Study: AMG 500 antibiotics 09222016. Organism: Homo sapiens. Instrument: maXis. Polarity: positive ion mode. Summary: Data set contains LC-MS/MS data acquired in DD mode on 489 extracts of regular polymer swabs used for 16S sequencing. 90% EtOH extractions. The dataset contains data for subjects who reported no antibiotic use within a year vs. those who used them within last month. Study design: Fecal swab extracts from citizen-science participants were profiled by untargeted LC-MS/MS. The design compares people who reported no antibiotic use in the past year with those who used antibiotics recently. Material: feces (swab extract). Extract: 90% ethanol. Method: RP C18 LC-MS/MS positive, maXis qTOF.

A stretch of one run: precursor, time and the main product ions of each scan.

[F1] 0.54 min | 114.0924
|| Mass || Relative intensity ||
|| 76.5177 || 13 ||
|| 90.9465 || 8 ||
|| 114.0920 || 100 ||

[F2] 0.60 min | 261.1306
|| Mass || Relative intensity ||
|| 89.0592 || 21 ||
|| 143.1024 || 26 ||
|| 147.0765 || 19 ||
|| 147.1284 || 5 ||
|| 168.1377 || 21 ||
|| 177.0464 || 15 ||
|| 179.9276 || 10 ||
|| 184.9882 || 13 ||
|| 188.9897 || 20 ||
|| 190.9926 || 21 ||
|| 196.0337 || 9 ||
|| 200.1992 || 9 ||
|| 202.9108 || 7 ||
|| 203.1491 || 6 ||
|| 208.9665 || 26 ||
|| 214.1370 || 13 ||
|| 226.1431 || 11 ||
|| 236.9518 || 19 ||
|| 237.0667 || 14 ||
|| 255.0587 || 16 ||
|| 261.1282 || 100 ||

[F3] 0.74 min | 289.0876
|| Mass || Relative intensity ||
|| 118.0604 || 8 ||
|| 123.1186 || 8 ||
|| 125.0092 || 13 ||
|| 129.9691 || 8 ||
|| 130.9752 || 11 ||
|| 136.0492 || 13 ||
|| 151.0948 || 9 ||
|| 156.0258 || 9 ||
|| 175.0642 || 12 ||
|| 189.1163 || 12 ||
|| 189.9984 || 7 ||
|| 203.0655 || 17 ||
|| 205.0514 || 13 ||
|| 213.1010 || 10 ||
|| 232.0121 || 8 ||
|| 233.0676 || 9 ||
|| 246.0271 || 16 ||
|| 251.1058 || 12 ||
|| 258.9245 || 9 ||
|| 263.9026 || 11 ||
|| 267.8927 || 8 ||
|| 289.0850 || 100 ||

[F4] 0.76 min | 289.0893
|| Mass || Relative intensity ||
|| 85.1021 || 14 ||
|| 109.0278 || 7 ||
|| 113.0514 || 8 ||
|| 121.1017 || 9 ||
|| 158.1205 || 12 ||
|| 161.1313 || 12 ||
|| 167.0508 || 7 ||
|| 176.1508 || 7 ||
|| 194.0582 || 11 ||
|| 197.0125 || 9 ||
|| 200.0120 || 8 ||
|| 225.0392 || 9 ||
|| 231.0808 || 7 ||
|| 242.0051 || 7 ||
|| 246.9041 || 11 ||
|| 255.0989 || 8 ||
|| 257.0326 || 11 ||
|| 259.1334 || 8 ||
|| 263.9079 || 11 ||
|| 273.0601 || 10 ||
|| 287.1152 || 7 ||
|| 289.0890 || 100 ||

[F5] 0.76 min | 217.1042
|| Mass || Relative intensity ||
|| 100.0753 || 11 ||
|| 113.9689 || 18 ||
|| 123.0528 || 21 ||
|| 156.0325 || 13 ||
|| 157.0400 || 9 ||
|| 170.9616 || 17 ||
|| 173.9787 || 24 ||
|| 188.9267 || 10 ||
|| 190.9688 || 14 ||
|| 214.9333 || 11 ||
|| 217.1012 || 100 ||

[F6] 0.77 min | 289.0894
|| Mass || Relative intensity ||
|| 102.9461 || 9 ||
|| 119.0844 || 9 ||
|| 133.0450 || 9 ||
|| 147.1142 || 7 ||
|| 155.1152 || 10 ||
|| 158.0618 || 8 ||
|| 193.0003 || 3 ||
|| 211.9989 || 7 ||
|| 214.9129 || 11 ||
|| 217.1322 || 8 ||
|| 227.0120 || 10 ||
|| 228.2098 || 8 ||
|| 230.9563 || 7 ||
|| 233.0877 || 6 ||
|| 239.0298 || 5 ||
|| 259.0312 || 7 ||
|| 260.9232 || 5 ||
|| 265.0175 || 5 ||
|| 269.1828 || 7 ||
|| 287.1245 || 9 ||
|| 287.2350 || 7 ||
|| 289.0881 || 100 ||

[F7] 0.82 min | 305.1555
|| Mass || Relative intensity ||
|| 96.0886 || 12 ||
|| 115.0425 || 14 ||
|| 130.9802 || 22 ||
|| 139.0190 || 18 ||
|| 151.0267 || 19 ||
|| 161.0436 || 14 ||
|| 180.0777 || 16 ||
|| 195.1080 || 5 ||
|| 199.1723 || 9 ||
|| 227.0456 || 14 ||
|| 228.0004 || 11 ||
|| 230.1140 || 17 ||
|| 243.1781 || 16 ||
|| 247.9017 || 14 ||
|| 283.0497 || 15 ||
|| 286.0621 || 9 ||
|| 286.1252 || 10 ||
|| 288.1291 || 12 ||
|| 291.1054 || 5 ||
|| 303.1410 || 18 ||
|| 305.1554 || 100 ||

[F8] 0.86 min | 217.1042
|| Mass || Relative intensity ||
|| 110.9131 || 8 ||
|| 125.0962 || 7 ||
|| 134.9671 || 10 ||
|| 143.9892 || 12 ||
|| 150.9832 || 8 ||
|| 159.1180 || 9 ||
|| 162.0532 || 8 ||
|| 172.9456 || 8 ||
|| 174.0768 || 11 ||
|| 205.9297 || 10 ||
|| 217.1025 || 100 ||

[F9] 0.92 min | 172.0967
|| Mass || Relative intensity ||
|| 85.0678 || 18 ||
|| 102.9714 || 12 ||
|| 123.9704 || 12 ||
|| 126.0902 || 33 ||
|| 130.0878 || 14 ||
|| 141.9497 || 13 ||
|| 143.9945 || 12 ||
|| 146.9664 || 9 ||
|| 148.0210 || 20 ||
|| 148.0615 || 13 ||
|| 148.9758 || 12 ||
|| 150.0161 || 12 ||
|| 150.9973 || 11 ||
|| 153.0545 || 13 ||
|| 172.0950 || 100 ||

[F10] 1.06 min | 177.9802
|| Mass || Relative intensity ||
|| 106.9783 || 29 ||
|| 114.9738 || 100 ||
|| 115.9771 || 38 ||
|| 119.0506 || 57 ||
|| 121.0513 || 36 ||
|| 128.9486 || 55 ||
|| 132.0037 || 81 ||
|| 146.9626 || 97 ||
|| 150.0191 || 43 ||
|| 153.9561 || 81 ||
|| 158.9549 || 24 ||
|| 159.9718 || 43 ||
|| 160.9674 || 41 ||
|| 161.1381 || 31 ||
|| 166.0405 || 13 ||

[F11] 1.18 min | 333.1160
|| Mass || Relative intensity ||
|| 86.0966 || 12 ||
|| 95.0902 || 9 ||
|| 131.9987 || 6 ||
|| 152.9683 || 6 ||
|| 165.9598 || 6 ||
|| 166.0178 || 8 ||
|| 173.0058 || 7 ||
|| 191.1634 || 9 ||
|| 200.9793 || 6 ||
|| 203.0576 || 10 ||
|| 209.0125 || 5 ||
|| 226.8978 || 5 ||
|| 227.1966 || 6 ||
|| 231.0538 || 9 ||
|| 247.0892 || 7 ||
|| 275.1161 || 16 ||
|| 287.0723 || 5 ||
|| 294.0386 || 8 ||
|| 294.9182 || 6 ||
|| 295.0983 || 8 ||
|| 308.9755 || 6 ||
|| 333.1171 || 100 ||

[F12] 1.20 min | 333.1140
|| Mass || Relative intensity ||
|| 98.1008 || 7 ||
|| 149.0639 || 8 ||
|| 156.0835 || 6 ||
|| 183.0083 || 7 ||
|| 192.9101 || 6 ||
|| 204.8866 || 7 ||
|| 220.7521 || 5 ||
|| 227.2006 || 13 ||
|| 260.9322 || 7 ||
|| 271.0713 || 5 ||
|| 275.1146 || 12 ||
|| 280.9309 || 5 ||
|| 294.8565 || 6 ||
|| 330.1027 || 7 ||
|| 331.1175 || 4 ||
|| 331.1792 || 6 ||
|| 333.1157 || 100 ||

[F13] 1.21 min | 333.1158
|| Mass || Relative intensity ||
|| 88.0745 || 5 ||
|| 95.0705 || 7 ||
|| 100.0754 || 4 ||
|| 109.1020 || 5 ||
|| 123.0837 || 5 ||
|| 155.0103 || 4 ||
|| 169.1174 || 6 ||
|| 177.0584 || 7 ||
|| 186.1466 || 5 ||
|| 197.0777 || 5 ||
|| 201.9893 || 5 ||
|| 215.1251 || 5 ||
|| 243.8746 || 5 ||
|| 267.0484 || 5 ||
|| 273.1430 || 6 ||
|| 275.1087 || 17 ||
|| 309.2022 || 6 ||
|| 312.9305 || 8 ||
|| 318.1535 || 5 ||
|| 320.8862 || 5 ||
|| 322.8742 || 5 ||
|| 333.1162 || 100 ||

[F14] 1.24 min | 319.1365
|| Mass || Relative intensity ||
|| 95.0885 || 12 ||
|| 125.0989 || 8 ||
|| 147.0578 || 10 ||
|| 157.0536 || 10 ||
|| 174.9037 || 11 ||
|| 189.0875 || 11 ||
|| 204.9534 || 12 ||
|| 205.9087 || 14 ||
|| 215.0555 || 15 ||
|| 216.0387 || 10 ||
|| 239.2288 || 9 ||
|| 254.0853 || 7 ||
|| 258.0771 || 15 ||
|| 261.1244 || 6 ||
|| 271.8519 || 8 ||
|| 289.0442 || 12 ||
|| 317.2256 || 6 ||
|| 317.2483 || 10 ||
|| 319.1366 || 100 ||

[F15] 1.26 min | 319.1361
|| Mass || Relative intensity ||
|| 107.0319 || 8 ||
|| 123.0812 || 5 ||
|| 166.9791 || 5 ||
|| 167.1047 || 5 ||
|| 175.0418 || 7 ||
|| 183.0933 || 10 ||
|| 183.1754 || 10 ||
|| 191.1047 || 6 ||
|| 215.8665 || 5 ||
|| 241.1695 || 8 ||
|| 246.9129 || 7 ||
|| 263.0976 || 8 ||
|| 279.0273 || 7 ||
|| 284.0462 || 6 ||
|| 297.0369 || 6 ||
|| 305.3788 || 13 ||
|| 313.0011 || 5 ||
|| 317.1426 || 7 ||
|| 317.2104 || 4 ||
|| 319.1382 || 100 ||

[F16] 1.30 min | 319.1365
|| Mass || Relative intensity ||
|| 135.1006 || 6 ||
|| 144.0934 || 6 ||
|| 188.9182 || 6 ||
|| 189.0613 || 6 ||
|| 203.1013 || 7 ||
|| 256.0807 || 7 ||
|| 259.2415 || 6 ||
|| 261.0969 || 6 ||
|| 273.2139 || 6 ||
|| 277.9839 || 7 ||
|| 285.8923 || 7 ||
|| 295.0760 || 8 ||
|| 295.8532 || 7 ||
|| 319.1360 || 100 ||

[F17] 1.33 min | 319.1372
|| Mass || Relative intensity ||
|| 103.0046 || 14 ||
|| 115.0415 || 8 ||
|| 133.0657 || 10 ||
|| 146.0602 || 9 ||
|| 151.0974 || 9 ||
|| 179.0228 || 9 ||
|| 194.0572 || 8 ||
|| 218.9292 || 10 ||
|| 220.0854 || 11 ||
|| 247.2460 || 6 ||
|| 251.8867 || 15 ||
|| 260.8917 || 7 ||
|| 261.1292 || 8 ||
|| 265.8902 || 7 ||
|| 272.8532 || 9 ||
|| 273.0880 || 6 ||
|| 296.0281 || 10 ||
|| 301.1631 || 5 ||
|| 317.0806 || 5 ||
|| 317.1190 || 6 ||
|| 319.1350 || 100 ||

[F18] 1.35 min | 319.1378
|| Mass || Relative intensity ||
|| 95.0859 || 15 ||
|| 114.1332 || 11 ||
|| 126.0917 || 12 ||
|| 149.1011 || 13 ||
|| 151.0883 || 5 ||
|| 153.9183 || 11 ||
|| 159.1163 || 11 ||
|| 161.1322 || 7 ||
|| 185.0716 || 11 ||
|| 188.9811 || 11 ||
|| 191.0016 || 12 ||
|| 196.0721 || 8 ||
|| 199.0301 || 10 ||
|| 243.0195 || 7 ||
|| 248.8990 || 7 ||
|| 295.9261 || 15 ||
|| 296.1999 || 10 ||
|| 317.1126 || 14 ||
|| 317.1920 || 12 ||
|| 319.1400 || 100 ||

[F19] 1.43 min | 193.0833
|| Mass || Relative intensity ||
|| 86.0621 || 12 ||
|| 87.0420 || 9 ||
|| 92.8790 || 7 ||
|| 92.9014 || 4 ||
|| 128.0471 || 7 ||
|| 135.0422 || 12 ||
|| 146.0615 || 100 ||
|| 150.9671 || 8 ||
|| 164.0736 || 15 ||
|| 174.1456 || 5 ||
|| 174.9491 || 11 ||
|| 186.9332 || 8 ||
|| 188.9711 || 3 ||
|| 193.0840 || 42 ||

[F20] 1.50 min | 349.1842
|| Mass || Relative intensity ||
|| 89.0623 || 5 ||
|| 115.9612 || 4 ||
|| 142.0110 || 9 ||
|| 171.1369 || 5 ||
|| 186.0449 || 7 ||
|| 202.0415 || 9 ||
|| 203.0246 || 9 ||
|| 229.8878 || 5 ||
|| 256.1190 || 11 ||
|| 266.9221 || 6 ||
|| 276.0111 || 6 ||
|| 279.0542 || 6 ||
|| 328.1283 || 9 ||
|| 331.2129 || 8 ||
|| 333.1317 || 5 ||
|| 338.8809 || 4 ||
|| 347.1991 || 5 ||
|| 347.2264 || 8 ||
|| 349.1850 || 100 ||

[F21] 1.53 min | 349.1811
|| Mass || Relative intensity ||
|| 112.0781 || 10 ||
|| 147.0441 || 6 ||
|| 156.0815 || 8 ||
|| 158.9541 || 7 ||
|| 188.9750 || 5 ||
|| 202.0729 || 9 ||
|| 207.0457 || 9 ||
|| 209.0620 || 12 ||
|| 227.1994 || 17 ||
|| 234.0287 || 6 ||
|| 236.9818 || 9 ||
|| 274.1174 || 10 ||
|| 291.0694 || 9 ||
|| 320.8950 || 5 ||
|| 324.3438 || 12 ||
|| 344.8894 || 8 ||
|| 345.8244 || 8 ||
|| 346.8900 || 7 ||
|| 349.1843 || 100 ||

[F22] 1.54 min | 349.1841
|| Mass || Relative intensity ||
|| 121.0492 || 8 ||
|| 192.0841 || 9 ||
|| 207.0462 || 5 ||
|| 213.0324 || 7 ||
|| 214.0368 || 10 ||
|| 220.9864 || 10 ||
|| 249.0453 || 8 ||
|| 284.8557 || 7 ||
|| 291.0658 || 6 ||
|| 298.8730 || 6 ||
|| 302.0287 || 9 ||
|| 321.8235 || 8 ||
|| 326.0103 || 8 ||
|| 331.2112 || 7 ||
|| 339.2160 || 9 ||
|| 349.1789 || 100 ||

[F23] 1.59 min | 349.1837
|| Mass || Relative intensity ||
|| 143.8825 || 12 ||
|| 147.0439 || 7 ||
|| 177.0445 || 10 ||
|| 196.0774 || 9 ||
|| 199.0204 || 3 ||
|| 199.1671 || 8 ||
|| 251.8747 || 11 ||
|| 265.0919 || 7 ||
|| 269.8141 || 12 ||
|| 271.8479 || 9 ||
|| 288.1885 || 6 ||
|| 291.1451 || 15 ||
|| 300.8422 || 7 ||
|| 313.2119 || 5 ||
|| 321.2088 || 4 ||
|| 341.2340 || 6 ||
|| 344.2488 || 8 ||
|| 347.0387 || 7 ||
|| 347.1583 || 6 ||
|| 349.1806 || 100 ||

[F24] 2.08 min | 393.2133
|| Mass || Relative intensity ||
|| 82.9432 || 5 ||
|| 133.0145 || 4 ||
|| 138.0370 || 7 ||
|| 165.0022 || 4 ||
|| 172.0438 || 4 ||
|| 180.0640 || 3 ||
|| 184.0559 || 3 ||
|| 189.1124 || 10 ||
|| 199.8815 || 4 ||
|| 224.0559 || 4 ||
|| 225.0368 || 4 ||
|| 291.0412 || 4 ||
|| 296.1019 || 4 ||
|| 307.1405 || 6 ||
|| 325.1469 || 4 ||
|| 329.1656 || 5 ||
|| 335.0434 || 4 ||
|| 347.1909 || 15 ||
|| 354.0529 || 4 ||
|| 375.2088 || 4 ||
|| 391.1893 || 14 ||
|| 393.2107 || 100 ||

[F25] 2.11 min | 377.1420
|| Mass || Relative intensity ||
|| 121.0969 || 6 ||
|| 142.8963 || 6 ||
|| 146.9880 || 8 ||
|| 167.0187 || 6 ||
|| 174.9823 || 8 ||
|| 177.0484 || 9 ||
|| 185.0241 || 7 ||
|| 190.0404 || 6 ||
|| 215.1078 || 8 ||
|| 237.0883 || 7 ||
|| 237.1202 || 6 ||
|| 261.1325 || 6 ||
|| 276.9028 || 9 ||
|| 293.9112 || 7 ||
|| 294.8712 || 6 ||
|| 319.1428 || 14 ||
|| 332.8272 || 12 ||
|| 353.1756 || 8 ||
|| 355.1972 || 16 ||
|| 359.0615 || 8 ||
|| 375.2464 || 6 ||
|| 377.1416 || 100 ||

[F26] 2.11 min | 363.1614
|| Mass || Relative intensity ||
|| 95.0847 || 8 ||
|| 115.0376 || 8 ||
|| 115.0522 || 8 ||
|| 127.8606 || 8 ||
|| 144.9989 || 8 ||
|| 166.0297 || 6 ||
|| 168.0376 || 10 ||
|| 169.0283 || 9 ||
|| 172.9982 || 8 ||
|| 177.1097 || 8 ||
|| 233.0810 || 7 ||
|| 259.9172 || 8 ||
|| 291.1696 || 8 ||
|| 299.9961 || 8 ||
|| 321.9012 || 9 ||
|| 323.2521 || 8 ||
|| 324.0328 || 7 ||
|| 325.1764 || 9 ||
|| 326.2570 || 7 ||
|| 337.2026 || 10 ||
|| 361.1818 || 15 ||
|| 363.1622 || 100 ||

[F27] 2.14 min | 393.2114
|| Mass || Relative intensity ||
|| 95.0863 || 4 ||
|| 125.0871 || 5 ||
|| 193.0582 || 4 ||
|| 196.9910 || 6 ||
|| 209.0347 || 7 ||
|| 221.9645 || 4 ||
|| 240.0788 || 4 ||
|| 269.1127 || 6 ||
|| 274.0590 || 6 ||
|| 278.1014 || 7 ||
|| 313.1486 || 4 ||
|| 314.0649 || 5 ||
|| 315.2314 || 5 ||
|| 327.1793 || 4 ||
|| 328.1099 || 4 ||
|| 329.1814 || 7 ||
|| 351.2538 || 5 ||
|| 375.1965 || 4 ||
|| 387.2448 || 5 ||
|| 391.1895 || 4 ||
|| 391.2484 || 5 ||
|| 393.2093 || 100 ||

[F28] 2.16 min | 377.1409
|| Mass || Relative intensity ||
|| 102.0688 || 3 ||
|| 136.0410 || 2 ||
|| 140.0521 || 2 ||
|| 153.0011 || 2 ||
|| 163.0231 || 3 ||
|| 181.0273 || 2 ||
|| 191.0507 || 2 ||
|| 194.7869 || 2 ||
|| 215.0209 || 3 ||
|| 233.0583 || 2 ||
|| 237.0664 || 2 ||
|| 266.9597 || 2 ||
|| 276.1519 || 2 ||
|| 283.0352 || 1 ||
|| 304.8502 || 2 ||
|| 319.1360 || 17 ||
|| 328.8760 || 2 ||
|| 337.1729 || 2 ||
|| 355.1960 || 4 ||
|| 356.9667 || 2 ||
|| 375.1498 || 2 ||
|| 377.1403 || 100 ||

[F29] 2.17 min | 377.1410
|| Mass || Relative intensity ||
|| 116.9635 || 2 ||
|| 126.0889 || 2 ||
|| 133.0056 || 2 ||
|| 147.0767 || 1 ||
|| 152.1035 || 2 ||
|| 155.0925 || 3 ||
|| 179.0203 || 1 ||
|| 181.0394 || 2 ||
|| 226.1960 || 1 ||
|| 238.0781 || 2 ||
|| 250.9289 || 1 ||
|| 261.1307 || 9 ||
|| 277.0928 || 1 ||
|| 285.0710 || 2 ||
|| 304.8459 || 2 ||
|| 316.1197 || 2 ||
|| 319.1320 || 14 ||
|| 330.8573 || 2 ||
|| 335.1806 || 2 ||
|| 339.1739 || 1 ||
|| 345.2356 || 2 ||
|| 377.1401 || 100 ||

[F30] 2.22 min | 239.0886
|| Mass || Relative intensity ||
|| 119.0510 || 7 ||
|| 133.0863 || 9 ||
|| 170.9395 || 9 ||
|| 175.1204 || 11 ||
|| 181.0812 || 6 ||
|| 195.1286 || 3 ||
|| 213.9237 || 9 ||
|| 214.9325 || 11 ||
|| 221.1234 || 6 ||
|| 222.0905 || 5 ||
|| 222.1303 || 8 ||
|| 224.0403 || 7 ||
|| 239.0881 || 100 ||
